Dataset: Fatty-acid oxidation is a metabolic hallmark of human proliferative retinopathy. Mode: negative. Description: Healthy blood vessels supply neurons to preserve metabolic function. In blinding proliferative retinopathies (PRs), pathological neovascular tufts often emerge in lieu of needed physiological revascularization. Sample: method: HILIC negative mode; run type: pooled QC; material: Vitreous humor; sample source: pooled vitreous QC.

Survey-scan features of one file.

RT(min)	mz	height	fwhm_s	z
4.53	131.083	1.2e6	2	-
4.53	442.271	2.8e5	14	-
4.53	385.009	1.6e5	1	-
4.53	507.295	1.5e5	3	-
4.53	390.255	6.1e5	32	-
4.53	357.170	2.5e5	8	-
4.53	391.239	2.1e5	7	-
4.53	391.108	1.6e5	2	-
4.53	382.249	1.5e5	5	-
4.53	445.297	1.4e5	2	-
4.53	272.089	1.3e5	4	-
4.53	141.024	1.3e6	2	-
4.53	213.086	5.3e5	8	-
4.53	299.117	4.5e5	32	-
4.53	199.107	3.4e5	8	-
4.53	406.250	3.1e5	29	-
4.53	309.105	3.0e5	6	-
4.53	130.087	2.2e5	25	-
4.53	447.276	1.9e5	12	-
4.53	580.387	1.5e5	3	-
4.53	273.241	1.3e5	6	-
4.54	108.996	6.9e5	1	-
4.54	185.091	2.4e5	6	-
4.54	247.043	2.1e5	4	-
4.54	175.037	2.1e5	6	-
4.55	94.981	1.2e6	2	-
4.55	450.294	2.8e5	29	-
4.55	141.029	1.9e5	4	-
4.55	283.029	1.8e5	5	-
4.56	523.328	2.3e5	17	1
4.56	513.307	1.6e5	5	-
4.56	228.105	1.8e5	8	-
4.56	147.030	1.6e5	4	-
4.57	196.054	2.7e5	8	-
4.57	94.981	1.5e6	2	-
4.57	432.265	2.5e5	19	-
4.57	175.035	2.2e5	12	-
4.57	291.102	2.2e5	13	-
4.57	141.033	1.4e5	3	-
4.57	214.079	1.8e5	6	-
